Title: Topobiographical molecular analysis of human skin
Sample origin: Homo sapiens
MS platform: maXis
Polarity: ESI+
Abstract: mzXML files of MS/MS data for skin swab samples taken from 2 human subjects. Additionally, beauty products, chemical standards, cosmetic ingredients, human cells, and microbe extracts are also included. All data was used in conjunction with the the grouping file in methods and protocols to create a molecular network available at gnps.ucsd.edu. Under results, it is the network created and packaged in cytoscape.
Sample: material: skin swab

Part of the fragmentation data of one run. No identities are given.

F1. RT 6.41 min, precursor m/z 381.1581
{105.0328, 15%}
{111.0429, 7%}
{177.0890, 17%}
{239.0555, 6%}
{257.0652, 12%}
{273.1686, 8%}
{275.0777, 13%}
{320.1416, 13%}
{361.2698, 6%}
{366.2579, 7%}
{370.7116, 5%}
{379.1501, 58%}
{379.2441, 8%}
{381.1550, 100%}

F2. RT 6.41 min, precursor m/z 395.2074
{105.0323, 15%}
{177.0903, 100%}
{178.0946, 8%}
{195.1265, 7%}
{201.1134, 16%}
{202.1160, 9%}
{273.1656, 20%}
{281.0526, 14%}
{284.1622, 7%}
{377.1906, 10%}
{377.3172, 7%}
{393.1792, 28%}
{393.2123, 7%}
{393.3012, 10%}

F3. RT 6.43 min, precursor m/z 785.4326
{105.0305, 8%}
{111.0432, 21%}
{167.1088, 7%}
{177.0898, 14%}
{227.1276, 14%}
{245.1395, 7%}
{273.0272, 7%}
{375.2211, 12%}
{395.2072, 8%}
{441.2094, 13%}
{513.2761, 7%}
{573.2917, 11%}
{749.3752, 8%}
{785.4296, 100%}

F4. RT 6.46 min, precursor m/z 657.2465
{105.0319, 28%}
{123.0436, 7%}
{177.0898, 30%}
{178.0923, 7%}
{217.0828, 4%}
{239.1447, 3%}
{281.0536, 4%}
{315.1668, 3%}
{378.1981, 3%}
{467.3492, 3%}
{641.4750, 2%}
{642.4955, 3%}
{655.4036, 3%}
{657.2422, 100%}

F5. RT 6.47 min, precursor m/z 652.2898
{95.0456, 6%}
{105.0312, 21%}
{151.1140, 6%}
{155.1041, 6%}
{166.0849, 10%}
{177.0899, 100%}
{178.0941, 20%}
{209.1204, 7%}
{337.1010, 87%}
{338.1053, 11%}
{339.1083, 8%}
{377.1968, 50%}
{648.9307, 11%}
{649.4355, 11%}

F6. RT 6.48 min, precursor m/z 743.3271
{105.0332, 3%}
{177.0900, 14%}
{199.1254, 4%}
{201.1101, 4%}
{367.1391, 6%}
{379.2080, 3%}
{401.1982, 5%}
{481.3532, 3%}
{546.2451, 3%}
{739.3693, 3%}
{740.3596, 3%}
{741.4008, 8%}
{741.5056, 3%}
{743.3251, 100%}

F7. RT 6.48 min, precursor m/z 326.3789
{111.1148, 3%}
{123.0438, 3%}
{152.0612, 4%}
{183.1027, 4%}
{184.2046, 4%}
{188.0862, 4%}
{193.1918, 4%}
{195.1144, 4%}
{209.1548, 4%}
{217.1219, 3%}
{235.0486, 3%}
{285.2778, 6%}
{321.0707, 4%}
{326.3754, 100%}

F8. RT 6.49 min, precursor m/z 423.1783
{105.0347, 15%}
{121.0626, 5%}
{133.0876, 5%}
{177.0887, 49%}
{213.0843, 8%}
{239.1464, 6%}
{301.1423, 5%}
{301.1969, 8%}
{353.2413, 6%}
{401.0966, 6%}
{407.3326, 7%}
{420.2816, 9%}
{421.2854, 11%}
{423.1762, 100%}

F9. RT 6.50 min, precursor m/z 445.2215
{105.0323, 4%}
{133.0827, 3%}
{177.0897, 5%}
{185.1584, 2%}
{199.1508, 2%}
{213.1793, 3%}
{239.0924, 3%}
{245.0624, 3%}
{340.2060, 3%}
{372.0796, 3%}
{375.2218, 5%}
{427.3566, 5%}
{443.3354, 9%}
{445.2186, 100%}

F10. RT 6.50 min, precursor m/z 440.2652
{105.0312, 23%}
{113.0936, 6%}
{123.0416, 10%}
{127.0745, 6%}
{133.0842, 9%}
{155.0701, 8%}
{177.0906, 100%}
{178.0923, 13%}
{229.1438, 6%}
{298.0923, 6%}
{301.2024, 7%}
{315.1827, 7%}
{349.1635, 9%}
{371.2116, 6%}

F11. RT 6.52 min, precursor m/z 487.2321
{105.0319, 3%}
{133.0851, 5%}
{177.0885, 6%}
{177.1133, 5%}
{188.0996, 4%}
{221.1407, 2%}
{232.1212, 3%}
{265.1578, 2%}
{384.2340, 2%}
{384.7277, 3%}
{401.1652, 2%}
{485.2141, 3%}
{485.3380, 3%}
{487.2279, 100%}

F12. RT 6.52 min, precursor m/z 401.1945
{155.1066, 2%}
{158.1295, 2%}
{167.0368, 2%}
{177.0908, 5%}
{178.0894, 3%}
{179.0979, 2%}
{199.0598, 3%}
{209.1261, 2%}
{273.1666, 2%}
{296.0157, 2%}
{345.1337, 2%}
{361.1886, 2%}
{399.3048, 11%}
{401.1922, 100%}

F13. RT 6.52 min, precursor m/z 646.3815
{101.0606, 9%}
{111.0429, 30%}
{112.0494, 5%}
{129.0537, 15%}
{201.1140, 5%}
{215.1273, 13%}
{365.1347, 6%}
{415.2332, 5%}
{629.3513, 100%}
{630.3541, 31%}
{631.3661, 7%}
{638.4339, 5%}
{640.4175, 7%}
{646.3795, 85%}

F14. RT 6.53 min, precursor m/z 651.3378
{117.0901, 2%}
{124.0847, 2%}
{141.1143, 1%}
{177.0912, 2%}
{177.1103, 2%}
{337.1024, 20%}
{338.1086, 4%}
{630.3583, 2%}
{631.3506, 3%}
{647.3853, 3%}
{648.3730, 2%}
{648.9338, 3%}
{649.4349, 5%}
{651.3345, 100%}

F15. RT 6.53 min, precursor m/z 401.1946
{117.0582, 2%}
{173.0146, 2%}
{193.0786, 2%}
{201.1107, 3%}
{211.0713, 2%}
{214.0917, 2%}
{249.0623, 2%}
{270.1552, 2%}
{279.1532, 3%}
{282.1307, 2%}
{398.9994, 2%}
{399.2516, 2%}
{399.3050, 21%}
{401.1922, 100%}

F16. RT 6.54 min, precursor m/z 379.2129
{89.0588, 8%}
{105.0314, 26%}
{129.0527, 10%}
{131.1042, 11%}
{150.0235, 9%}
{177.0909, 100%}
{178.0948, 16%}
{195.1210, 25%}
{215.1295, 8%}
{238.1833, 11%}
{254.2187, 10%}
{341.2656, 9%}
{377.3247, 14%}
{379.2086, 24%}

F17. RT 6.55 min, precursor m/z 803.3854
{105.0332, 9%}
{106.0377, 6%}
{163.0742, 18%}
{164.0763, 8%}
{177.0882, 10%}
{265.1690, 5%}
{273.1714, 5%}
{421.2426, 5%}
{441.2137, 11%}
{442.2162, 5%}
{481.2365, 6%}
{539.3801, 6%}
{577.2899, 8%}
{803.3820, 100%}

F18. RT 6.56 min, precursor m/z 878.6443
{133.0845, 7%}
{141.0709, 5%}
{181.1977, 5%}
{269.1758, 4%}
{294.0864, 4%}
{391.2027, 4%}
{395.9910, 4%}
{439.2588, 4%}
{457.1718, 4%}
{480.2799, 5%}
{582.1498, 5%}
{756.3567, 5%}
{861.6158, 13%}
{878.6376, 100%}

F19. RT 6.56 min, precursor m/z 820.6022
{117.0905, 5%}
{133.0887, 7%}
{170.0826, 4%}
{177.1101, 6%}
{257.2501, 5%}
{259.2039, 4%}
{329.1255, 4%}
{397.2369, 5%}
{803.5689, 12%}
{804.5784, 4%}
{817.4031, 4%}
{817.5773, 9%}
{818.5949, 5%}
{820.6019, 100%}

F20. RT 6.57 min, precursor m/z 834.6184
{133.0868, 6%}
{137.0931, 5%}
{246.9990, 4%}
{276.8560, 6%}
{285.1207, 5%}
{309.1929, 5%}
{381.2589, 7%}
{448.2757, 5%}
{616.3210, 6%}
{817.5951, 5%}
{818.5829, 9%}
{831.3530, 5%}
{832.5734, 5%}
{834.6127, 100%}

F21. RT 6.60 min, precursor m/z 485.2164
{105.0322, 78%}
{133.0849, 16%}
{155.1066, 10%}
{163.0739, 100%}
{164.0768, 15%}
{177.0904, 29%}
{178.0921, 18%}
{283.1721, 36%}
{284.1789, 13%}
{363.1793, 21%}
{465.3752, 41%}
{466.3803, 34%}
{482.4093, 9%}
{485.2138, 51%}

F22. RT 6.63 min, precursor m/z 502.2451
{105.0325, 14%}
{133.0851, 10%}
{141.1166, 12%}
{163.0737, 100%}
{164.0760, 16%}
{177.0880, 34%}
{183.2157, 8%}
{196.0903, 8%}
{199.1219, 16%}
{265.1654, 8%}
{329.6919, 8%}
{363.1775, 35%}
{424.3164, 10%}
{472.2969, 18%}

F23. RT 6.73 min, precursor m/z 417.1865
{105.0325, 17%}
{111.0425, 4%}
{123.0431, 3%}
{177.0895, 5%}
{201.1083, 3%}
{239.0573, 3%}
{257.0684, 10%}
{259.0842, 3%}
{275.0791, 10%}
{329.1235, 3%}
{361.0952, 3%}
{379.1053, 4%}
{385.1174, 3%}
{417.1852, 100%}

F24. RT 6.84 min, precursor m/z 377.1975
{105.0328, 19%}
{111.0431, 6%}
{123.0420, 5%}
{129.0546, 9%}
{133.0843, 10%}
{151.0935, 6%}
{177.0904, 46%}
{178.0925, 7%}
{183.0966, 5%}
{195.1211, 43%}
{201.1106, 13%}
{215.1232, 5%}
{255.1559, 6%}
{377.1950, 100%}

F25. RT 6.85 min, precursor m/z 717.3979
{101.0588, 2%}
{111.0434, 4%}
{201.1102, 2%}
{273.1663, 2%}
{369.2645, 1%}
{401.2162, 1%}
{423.1999, 2%}
{441.2039, 2%}
{474.2720, 2%}
{495.2552, 7%}
{496.2614, 4%}
{513.2670, 9%}
{514.2727, 4%}
{717.3931, 100%}

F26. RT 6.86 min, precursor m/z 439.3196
{133.0850, 29%}
{134.0866, 7%}
{163.1322, 9%}
{177.1133, 13%}
{209.0939, 18%}
{221.1348, 7%}
{227.1030, 46%}
{239.1479, 100%}
{240.1490, 12%}
{315.2938, 8%}
{367.2583, 21%}
{421.3515, 88%}
{422.3549, 22%}
{439.3166, 8%}

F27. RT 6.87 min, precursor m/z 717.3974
{101.0577, 3%}
{111.0450, 11%}
{129.0536, 4%}
{133.0822, 3%}
{163.0772, 3%}
{201.1130, 6%}
{273.1687, 4%}
{295.1512, 4%}
{369.2560, 3%}
{421.2042, 3%}
{495.2538, 17%}
{513.2642, 13%}
{514.2657, 6%}
{717.3947, 100%}

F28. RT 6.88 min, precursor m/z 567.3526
{117.0911, 3%}
{133.0843, 14%}
{177.1109, 10%}
{221.1371, 7%}
{265.1615, 6%}
{271.2617, 4%}
{283.1740, 3%}
{315.2838, 7%}
{327.2047, 5%}
{371.2253, 33%}
{372.2298, 4%}
{553.4280, 100%}
{554.4347, 18%}
{567.3489, 33%}

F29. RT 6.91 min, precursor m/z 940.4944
{105.0325, 19%}
{111.0422, 26%}
{129.0554, 15%}
{177.0898, 68%}
{183.1001, 9%}
{201.1107, 56%}
{231.0732, 11%}
{255.1569, 11%}
{377.1936, 21%}
{401.2159, 11%}
{569.2564, 10%}
{777.4020, 13%}
{923.4614, 16%}
{940.4890, 100%}

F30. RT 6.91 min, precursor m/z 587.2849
{105.0330, 7%}
{111.0422, 2%}
{123.0451, 2%}
{177.0895, 18%}
{178.0942, 2%}
{221.1362, 2%}
{249.1031, 2%}
{263.1316, 3%}
{273.1676, 3%}
{311.2633, 1%}
{377.1951, 2%}
{463.2329, 3%}
{585.2704, 2%}
{587.2823, 100%}

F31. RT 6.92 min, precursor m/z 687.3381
{105.0342, 2%}
{133.0838, 2%}
{143.1052, 4%}
{144.1091, 2%}
{177.0907, 3%}
{178.0917, 1%}
{255.2305, 1%}
{365.1279, 1%}
{377.1935, 2%}
{545.2368, 1%}
{546.2391, 1%}
{683.3810, 1%}
{684.3868, 1%}
{687.3336, 100%}

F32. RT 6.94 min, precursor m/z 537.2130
{105.0321, 7%}
{109.0664, 3%}
{177.0898, 5%}
{179.0903, 4%}
{283.1546, 3%}
{311.2540, 3%}
{321.1597, 3%}
{360.6974, 4%}
{367.1868, 3%}
{379.1989, 4%}
{413.1733, 3%}
{417.1889, 14%}
{418.1779, 4%}
{537.2065, 100%}

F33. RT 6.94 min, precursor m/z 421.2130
{105.0325, 9%}
{123.0418, 1%}
{133.0855, 6%}
{177.0899, 12%}
{178.0933, 2%}
{183.2075, 1%}
{195.1218, 1%}
{201.1082, 1%}
{202.1110, 1%}
{239.1483, 11%}
{240.1516, 2%}
{281.0533, 12%}
{387.2502, 3%}
{421.2100, 100%}

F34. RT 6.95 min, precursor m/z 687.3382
{107.0493, 8%}
{111.0436, 8%}
{165.0871, 7%}
{177.0915, 8%}
{177.1136, 9%}
{227.1296, 13%}
{255.2342, 20%}
{256.2379, 10%}
{271.1510, 7%}
{361.1582, 7%}
{367.7242, 7%}
{396.2757, 7%}
{491.2673, 15%}
{687.3314, 100%}

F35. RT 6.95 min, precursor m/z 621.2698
{105.0311, 9%}
{163.0739, 16%}
{164.0789, 4%}
{177.0905, 6%}
{221.1190, 4%}
{321.1045, 6%}
{324.9619, 3%}
{377.1947, 3%}
{427.1669, 3%}
{434.2311, 3%}
{435.3214, 5%}
{619.2985, 4%}
{619.4359, 34%}
{621.2654, 100%}

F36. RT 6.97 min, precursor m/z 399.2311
{105.0326, 38%}
{123.0430, 4%}
{177.0897, 100%}
{178.0930, 16%}

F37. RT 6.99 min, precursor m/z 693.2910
{105.0334, 8%}
{149.0581, 13%}
{177.0898, 6%}
{184.0725, 3%}
{315.1206, 2%}
{365.1341, 2%}
{421.2109, 2%}
{677.4596, 2%}
{689.2906, 3%}
{689.4773, 2%}
{690.2958, 2%}
{691.3012, 3%}
{691.4106, 2%}
{693.2864, 100%}

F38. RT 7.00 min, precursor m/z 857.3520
{105.0321, 15%}
{123.0429, 5%}
{177.0899, 26%}
{178.0932, 5%}
{231.0776, 4%}
{377.2021, 3%}
{477.2396, 5%}
{493.2669, 6%}
{577.3044, 4%}
{578.3069, 6%}
{599.2812, 6%}
{600.2777, 4%}
{617.2858, 3%}
{857.3474, 100%}

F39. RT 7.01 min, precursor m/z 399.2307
{105.0331, 19%}
{123.0435, 6%}
{177.0898, 100%}
{178.0936, 9%}
{179.0975, 3%}
{201.1123, 3%}
{273.0258, 4%}
{396.2731, 4%}
{397.2833, 6%}

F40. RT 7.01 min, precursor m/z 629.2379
{105.0325, 6%}
{119.0823, 3%}
{163.0745, 7%}
{177.0907, 12%}
{232.1498, 3%}
{261.1094, 4%}
{262.1136, 5%}
{337.0993, 5%}
{369.1286, 3%}
{377.1935, 9%}
{378.1982, 5%}
{421.2072, 4%}
{626.2914, 3%}
{629.2336, 100%}

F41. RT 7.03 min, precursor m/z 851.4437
{105.0326, 8%}
{111.0440, 6%}
{123.0430, 4%}
{177.0907, 13%}
{377.1957, 45%}
{378.1971, 14%}
{399.1684, 3%}
{417.1873, 6%}
{437.2010, 4%}
{583.2776, 3%}
{835.3699, 4%}
{848.4858, 4%}
{849.5486, 8%}
{851.4374, 100%}

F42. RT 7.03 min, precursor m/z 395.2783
{123.0416, 4%}
{133.0859, 13%}
{139.1130, 4%}
{151.0931, 7%}
{177.0915, 11%}
{181.1950, 4%}
{195.1218, 85%}
{196.1245, 17%}
{228.1085, 4%}
{273.0268, 7%}
{285.1711, 4%}
{377.3243, 39%}
{378.3278, 15%}
{395.2747, 100%}

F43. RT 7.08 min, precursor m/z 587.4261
{102.0710, 8%}
{117.0908, 9%}
{177.0896, 27%}
{184.1723, 8%}
{337.1302, 8%}
{377.1949, 27%}
{378.2003, 14%}
{447.1776, 12%}
{571.3030, 31%}
{572.3034, 10%}
{578.9085, 27%}
{579.4139, 19%}
{581.3882, 10%}
{587.4231, 100%}

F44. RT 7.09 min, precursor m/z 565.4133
{133.0866, 8%}
{177.1086, 4%}
{273.1700, 9%}
{327.2551, 5%}
{527.3510, 5%}
{545.3671, 4%}
{546.3679, 4%}
{556.8976, 25%}
{557.3972, 11%}
{557.8942, 6%}
{559.3726, 7%}
{559.8763, 4%}
{562.3978, 5%}
{565.4097, 100%}

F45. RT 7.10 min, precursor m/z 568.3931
{117.0890, 14%}
{133.0846, 16%}
{221.1413, 24%}
{329.1977, 15%}
{333.1781, 13%}
{495.2903, 12%}
{556.8994, 39%}
{557.4004, 29%}
{557.8976, 18%}
{559.3746, 30%}
{559.9059, 18%}
{565.4065, 86%}
{565.9106, 100%}
{566.4109, 42%}

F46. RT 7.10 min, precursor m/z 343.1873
{104.9289, 4%}
{105.0321, 41%}
{139.1107, 5%}
{143.0566, 4%}
{162.1170, 6%}
{163.0733, 100%}
{164.0775, 18%}
{175.0147, 4%}
{195.0923, 4%}
{201.0886, 4%}
{233.2296, 4%}
{328.2821, 6%}
{341.2676, 6%}
{343.1844, 8%}

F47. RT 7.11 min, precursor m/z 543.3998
{124.0825, 5%}
{133.0854, 7%}
{146.0907, 4%}
{177.1101, 6%}
{273.1660, 4%}
{321.1041, 5%}
{327.2511, 11%}
{436.7765, 5%}
{534.8843, 33%}
{535.3820, 23%}
{535.8871, 8%}
{537.3596, 12%}
{537.8625, 12%}
{543.3967, 100%}

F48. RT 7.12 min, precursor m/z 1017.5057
{105.0334, 5%}
{129.0493, 5%}
{177.0897, 15%}
{178.0889, 5%}
{441.2055, 11%}
{495.2395, 7%}
{545.2368, 5%}
{641.3154, 11%}
{695.3542, 5%}
{745.3365, 6%}
{799.3906, 6%}
{895.4725, 5%}
{1015.4805, 19%}
{1017.5002, 100%}

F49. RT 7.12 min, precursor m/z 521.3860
{123.0453, 5%}
{133.0860, 15%}
{177.0880, 6%}
{177.1131, 4%}
{414.7546, 7%}
{415.8086, 4%}
{417.2384, 6%}
{512.8701, 54%}
{513.3680, 42%}
{513.8689, 14%}
{515.3455, 11%}
{515.8473, 11%}
{516.3517, 6%}
{521.3831, 100%}

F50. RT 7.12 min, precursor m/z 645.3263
{149.0598, 6%}
{177.0894, 11%}
{178.0974, 8%}
{199.1283, 6%}
{221.1333, 6%}
{257.0746, 8%}
{261.1087, 14%}
{311.1892, 6%}
{315.1104, 6%}
{365.1305, 8%}
{378.1857, 6%}
{435.2177, 6%}
{507.2568, 6%}
{645.3257, 100%}

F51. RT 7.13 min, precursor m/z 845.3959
{105.0306, 4%}
{111.0452, 4%}
{177.0900, 11%}
{301.1662, 5%}
{399.1820, 3%}
{423.1942, 4%}
{436.2271, 5%}
{465.3311, 3%}
{469.2020, 3%}
{524.2599, 3%}
{545.2360, 3%}
{841.4373, 6%}
{842.4379, 4%}
{845.3934, 100%}

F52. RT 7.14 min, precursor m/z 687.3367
{105.0318, 4%}
{143.1059, 5%}
{177.0894, 4%}
{199.1206, 3%}
{201.1156, 3%}
{337.1062, 3%}
{365.1277, 3%}
{399.1859, 3%}
{405.2265, 4%}
{651.4425, 3%}
{683.3911, 3%}
{685.3101, 3%}
{685.3813, 3%}
{687.3344, 100%}

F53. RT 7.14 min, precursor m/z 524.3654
{133.0846, 18%}
{177.0889, 33%}
{512.8696, 58%}
{513.3710, 41%}
{513.8715, 24%}
{515.3484, 41%}
{515.8472, 19%}
{516.3565, 12%}
{521.2125, 98%}
{521.3831, 100%}
{521.8837, 100%}
{522.2172, 86%}
{522.3881, 41%}
{524.3599, 84%}

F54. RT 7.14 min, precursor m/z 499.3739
{105.0324, 7%}
{124.0798, 6%}
{133.0838, 12%}
{177.0907, 28%}
{377.1883, 5%}
{384.2338, 6%}
{392.7445, 8%}
{482.3447, 12%}
{490.8573, 78%}
{491.3575, 39%}
{491.8613, 18%}
{493.3332, 33%}
{493.8347, 20%}
{499.3710, 100%}

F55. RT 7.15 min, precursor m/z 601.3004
{101.0632, 7%}
{129.0183, 5%}
{169.0651, 5%}
{173.0931, 5%}
{219.1391, 5%}
{231.1391, 5%}
{273.1744, 8%}
{283.2600, 9%}
{291.2123, 5%}
{321.1955, 7%}
{330.1108, 7%}
{410.2689, 5%}
{454.2473, 5%}
{601.2980, 100%}

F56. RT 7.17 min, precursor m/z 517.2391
{105.0321, 11%}
{111.0431, 7%}
{177.0899, 29%}
{201.1109, 10%}
{257.0689, 7%}
{273.1660, 8%}
{275.0795, 8%}
{377.1963, 4%}
{385.1145, 6%}
{401.2122, 5%}
{439.1650, 8%}
{457.1745, 16%}
{458.1777, 6%}
{517.2373, 100%}

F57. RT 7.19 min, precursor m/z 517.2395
{105.0321, 17%}
{111.0411, 8%}
{141.1115, 7%}
{177.0900, 88%}
{178.0934, 15%}
{201.1116, 20%}
{257.0710, 7%}
{275.0790, 7%}
{377.1955, 12%}
{379.1027, 8%}
{439.1602, 8%}
{457.1695, 14%}
{515.2598, 7%}
{517.2373, 100%}

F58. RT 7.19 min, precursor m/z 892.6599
{117.0883, 3%}
{133.0846, 10%}
{404.0430, 3%}
{441.2171, 4%}
{495.2632, 3%}
{620.3105, 3%}
{630.4330, 3%}
{641.3119, 4%}
{767.4161, 4%}
{875.6240, 10%}
{876.6386, 5%}
{889.4506, 27%}
{890.4614, 11%}
{892.6562, 100%}

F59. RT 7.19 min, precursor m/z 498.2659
{105.0325, 14%}
{111.0415, 21%}
{177.0895, 100%}
{178.0907, 15%}
{201.1095, 60%}
{228.1376, 19%}
{255.1570, 11%}
{273.1655, 16%}
{328.1843, 13%}
{377.1881, 11%}
{401.2127, 17%}
{402.2107, 10%}
{495.2929, 12%}
{496.3849, 15%}

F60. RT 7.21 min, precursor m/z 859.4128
{101.0588, 2%}
{105.0331, 4%}
{115.0742, 3%}
{177.0887, 6%}
{377.1938, 3%}
{423.1964, 2%}
{477.2451, 2%}
{483.2181, 2%}
{537.2654, 2%}
{545.2377, 5%}
{855.4555, 4%}
{855.5845, 2%}
{856.4555, 2%}
{859.4080, 100%}

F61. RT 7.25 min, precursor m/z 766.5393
{124.0802, 5%}
{177.0869, 5%}
{221.1332, 7%}
{251.0449, 39%}
{252.0519, 6%}
{270.8516, 5%}
{365.1337, 9%}
{372.7394, 5%}
{377.1902, 23%}
{393.2961, 6%}
{449.3054, 5%}
{762.5878, 10%}
{763.5864, 6%}
{766.5367, 100%}

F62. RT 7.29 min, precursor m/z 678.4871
{177.0890, 6%}
{191.1057, 3%}
{337.1016, 22%}
{338.1037, 8%}
{365.1348, 46%}
{366.1357, 12%}
{367.1438, 4%}
{572.3622, 3%}
{583.3398, 4%}
{657.5128, 4%}
{658.5047, 6%}
{674.5283, 6%}
{675.5315, 7%}
{678.4830, 100%}

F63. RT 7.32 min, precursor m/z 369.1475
{105.0324, 23%}
{123.0424, 4%}
{167.0002, 3%}
{177.0899, 19%}
{185.0102, 3%}
{203.0238, 3%}
{221.0476, 4%}
{227.0618, 3%}
{239.0587, 4%}
{257.0672, 6%}
{275.0734, 7%}
{361.0954, 7%}
{363.1045, 3%}
{369.1448, 100%}

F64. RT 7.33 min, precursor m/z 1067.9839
{177.0921, 7%}
{369.1462, 100%}
{370.1479, 12%}
{370.6512, 3%}
{371.1406, 4%}
{561.2010, 14%}
{562.2022, 4%}
{718.3119, 59%}
{718.8129, 46%}
{719.3153, 22%}
{719.8163, 7%}
{720.3134, 7%}

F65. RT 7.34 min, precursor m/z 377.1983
{105.0323, 16%}
{106.0369, 2%}
{111.0415, 3%}
{123.0423, 5%}
{177.0894, 41%}
{178.0936, 4%}
{183.0993, 5%}
{204.0810, 3%}
{250.0856, 4%}
{251.0462, 26%}
{252.0482, 2%}
{255.1564, 3%}
{375.2110, 7%}
{377.1947, 100%}

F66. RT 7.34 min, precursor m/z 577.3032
{105.0319, 13%}
{111.0431, 20%}
{177.0906, 32%}
{201.1102, 11%}
{273.1678, 59%}
{274.1707, 10%}
{341.2663, 100%}
{342.2700, 22%}
{359.2738, 15%}
{401.2151, 39%}
{541.3710, 34%}
{559.3822, 25%}
{560.3878, 12%}
{577.2986, 51%}

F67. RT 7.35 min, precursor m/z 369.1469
{105.0330, 13%}
{106.0378, 2%}
{123.0426, 4%}
{177.0887, 9%}
{178.0937, 3%}
{185.0148, 3%}
{203.0211, 2%}
{239.0565, 2%}
{257.0678, 8%}
{275.0826, 2%}
{289.0404, 2%}
{361.0943, 2%}
{363.1018, 3%}
{369.1449, 100%}

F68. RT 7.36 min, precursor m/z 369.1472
{105.0315, 32%}
{119.0888, 9%}
{166.9991, 9%}
{175.0104, 9%}
{177.0905, 28%}
{239.0575, 13%}
{257.0685, 15%}
{271.0218, 11%}
{275.0794, 32%}
{325.2452, 10%}
{366.1405, 14%}
{366.7147, 11%}
{367.1390, 26%}
{369.1445, 100%}

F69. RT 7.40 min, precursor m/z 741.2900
{105.0323, 16%}
{111.0433, 16%}
{129.0555, 15%}
{177.0897, 18%}
{201.1104, 13%}
{251.0441, 22%}
{255.1943, 16%}
{365.1360, 100%}
{366.1358, 49%}
{369.2965, 59%}
{401.2143, 23%}
{527.3559, 16%}
{738.2975, 21%}
{741.2880, 45%}

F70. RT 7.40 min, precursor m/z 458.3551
{155.1016, 9%}
{175.0156, 8%}
{260.2440, 11%}
{273.0213, 13%}
{274.0315, 18%}
{275.0295, 11%}
{305.1149, 8%}
{308.1646, 8%}
{317.1446, 8%}
{319.1357, 11%}
{414.1856, 27%}
{416.1977, 8%}
{423.3239, 8%}
{458.3527, 100%}

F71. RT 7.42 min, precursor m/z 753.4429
{163.0738, 8%}
{251.0449, 8%}
{343.1524, 4%}
{347.3132, 6%}
{365.1348, 100%}
{366.1370, 22%}
{753.4393, 22%}

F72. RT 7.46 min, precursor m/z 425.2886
{123.1100, 7%}
{175.0210, 6%}
{175.1394, 6%}
{178.9992, 6%}
{190.0408, 6%}
{212.9602, 6%}
{241.1936, 6%}
{243.1769, 6%}
{305.2436, 9%}
{317.2775, 6%}
{423.1977, 17%}
{423.2662, 15%}
{423.3085, 7%}
{425.2860, 100%}

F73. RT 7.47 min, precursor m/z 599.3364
{105.0326, 25%}
{123.0439, 5%}
{137.0352, 5%}
{177.0901, 36%}
{183.0979, 3%}
{247.0723, 3%}
{265.0837, 13%}
{377.1956, 100%}
{378.1974, 22%}
{379.1991, 5%}
{405.2427, 5%}
{477.2967, 3%}
{596.3926, 10%}
{599.3301, 4%}

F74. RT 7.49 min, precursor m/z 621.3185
{105.0321, 11%}
{177.0890, 7%}
{178.0942, 2%}
{183.0976, 1%}
{227.9194, 1%}
{233.0786, 2%}
{251.0471, 3%}
{345.1251, 1%}
{377.1961, 1%}
{378.2007, 2%}
{379.2022, 1%}
{399.1748, 4%}
{417.1875, 7%}
{621.3139, 100%}

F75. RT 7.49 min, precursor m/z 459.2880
{145.1218, 21%}
{146.1279, 6%}
{175.0136, 9%}
{201.0320, 7%}
{217.0311, 8%}
{228.0070, 5%}
{263.0650, 6%}
{305.2413, 4%}
{319.1293, 100%}
{320.1335, 13%}
{415.1962, 4%}
{457.3056, 8%}
{457.3497, 5%}
{459.2855, 18%}

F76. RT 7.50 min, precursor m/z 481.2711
{153.0731, 5%}
{185.1156, 4%}
{207.0355, 4%}
{228.0087, 11%}
{236.1255, 6%}
{251.0445, 19%}
{304.9832, 4%}
{320.1361, 4%}
{341.1086, 11%}
{342.1129, 9%}
{354.9737, 4%}
{413.1807, 5%}
{461.2874, 4%}
{481.2683, 100%}

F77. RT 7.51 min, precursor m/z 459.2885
{89.0588, 3%}
{145.1214, 39%}
{146.1254, 6%}
{175.0128, 12%}
{245.0554, 4%}
{251.0471, 5%}
{263.0672, 7%}
{319.1291, 100%}
{320.1332, 11%}
{415.1917, 5%}
{457.2962, 4%}
{459.2862, 20%}

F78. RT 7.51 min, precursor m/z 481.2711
{138.0879, 2%}
{143.0709, 2%}
{176.0193, 2%}
{185.1085, 3%}
{191.0041, 2%}
{195.0784, 2%}
{235.1189, 2%}
{251.0432, 8%}
{320.1334, 4%}
{337.1328, 2%}
{341.1108, 18%}
{369.9237, 2%}
{466.3785, 2%}
{481.2681, 100%}

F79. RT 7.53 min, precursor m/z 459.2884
{105.0328, 4%}
{145.1210, 50%}
{175.0142, 19%}
{201.0280, 4%}
{263.0644, 15%}
{319.1290, 100%}
{320.1320, 21%}
{404.2149, 3%}
{415.1913, 5%}
{457.2501, 5%}
{457.3101, 4%}
{459.2842, 38%}

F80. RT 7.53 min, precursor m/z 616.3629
{105.0328, 18%}
{111.0426, 5%}
{123.0443, 5%}
{177.0902, 35%}
{201.1089, 5%}
{265.0812, 4%}
{275.0796, 4%}
{377.1950, 100%}
{378.1981, 28%}
{379.1997, 4%}
{405.2382, 6%}
{477.2973, 6%}
{599.3320, 12%}
{600.3367, 5%}

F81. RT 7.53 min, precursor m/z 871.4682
{185.1137, 7%}
{341.1118, 35%}
{342.1141, 6%}
{481.2685, 100%}
{482.2715, 27%}
{483.2755, 4%}

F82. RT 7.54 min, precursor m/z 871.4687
{185.1137, 8%}
{196.9966, 4%}
{341.1120, 38%}
{342.1142, 8%}
{481.2680, 100%}
{482.2701, 28%}

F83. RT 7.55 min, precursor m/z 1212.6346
{105.0318, 39%}
{165.0870, 42%}
{177.0901, 100%}
{183.1029, 29%}
{201.1121, 91%}
{202.1192, 28%}
{255.1570, 45%}
{273.1697, 61%}
{377.1956, 44%}
{378.2074, 33%}
{401.2144, 85%}
{577.3073, 28%}
{621.3167, 33%}
{1210.5902, 27%}

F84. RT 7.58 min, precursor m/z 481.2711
{105.0675, 1%}
{159.0835, 1%}
{176.8934, 1%}
{208.1383, 1%}
{217.0810, 1%}
{236.1266, 2%}
{254.1350, 1%}
{310.2776, 2%}
{320.1427, 2%}
{341.1093, 10%}
{342.1143, 4%}
{462.2914, 1%}
{479.3698, 1%}
{481.2680, 100%}

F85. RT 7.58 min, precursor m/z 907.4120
{105.0313, 16%}
{111.0432, 5%}
{163.0746, 23%}
{177.0907, 12%}
{241.1420, 5%}
{345.1272, 8%}
{363.1705, 8%}
{483.2352, 5%}
{545.2313, 6%}
{585.2734, 6%}
{785.3694, 8%}
{903.4556, 9%}
{905.4791, 5%}
{907.4067, 100%}

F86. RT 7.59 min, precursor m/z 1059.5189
{115.0747, 6%}
{177.0898, 7%}
{201.1121, 4%}
{202.1189, 4%}
{537.2646, 5%}
{595.3845, 4%}
{683.3279, 4%}
{745.3408, 7%}
{799.3931, 5%}
{801.3928, 4%}
{946.4481, 4%}
{1055.5670, 10%}
{1056.5619, 6%}
{1059.5145, 100%}

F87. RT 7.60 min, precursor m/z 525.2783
{105.0299, 10%}
{107.0491, 14%}
{135.0789, 54%}
{145.1203, 22%}
{177.0926, 16%}
{201.1730, 9%}
{225.0753, 14%}
{243.0954, 13%}
{291.0754, 30%}
{292.0764, 13%}
{385.1182, 100%}
{386.1201, 45%}
{387.2126, 31%}
{522.2155, 15%}

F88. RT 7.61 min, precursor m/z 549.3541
{155.1238, 5%}
{185.1108, 9%}
{265.0797, 8%}
{273.1632, 4%}
{325.2021, 4%}
{340.1447, 5%}
{385.9812, 5%}
{407.1026, 10%}
{408.1614, 4%}
{513.3731, 6%}
{537.7794, 5%}
{538.0099, 4%}
{547.2560, 21%}
{549.3508, 100%}

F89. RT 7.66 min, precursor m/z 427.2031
{99.0447, 2%}
{137.1292, 2%}
{189.1510, 1%}
{252.0509, 2%}
{273.0280, 46%}
{274.0305, 5%}
{275.0313, 2%}
{291.0348, 4%}
{335.2382, 1%}
{353.2301, 1%}
{427.1996, 100%}

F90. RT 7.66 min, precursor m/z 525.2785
{107.0484, 15%}
{135.0795, 34%}
{145.1206, 21%}
{225.0737, 6%}
{243.0962, 6%}
{291.0750, 27%}
{383.2546, 6%}
{385.1184, 100%}
{386.1227, 24%}
{387.1250, 5%}
{387.2120, 8%}
{522.2159, 12%}
{523.2269, 4%}
{523.3605, 9%}

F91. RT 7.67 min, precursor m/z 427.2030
{252.1295, 8%}
{273.1135, 100%}
{274.1177, 12%}
{278.2621, 4%}
{291.1274, 7%}
{307.3603, 4%}
{424.3329, 5%}
{425.4190, 5%}
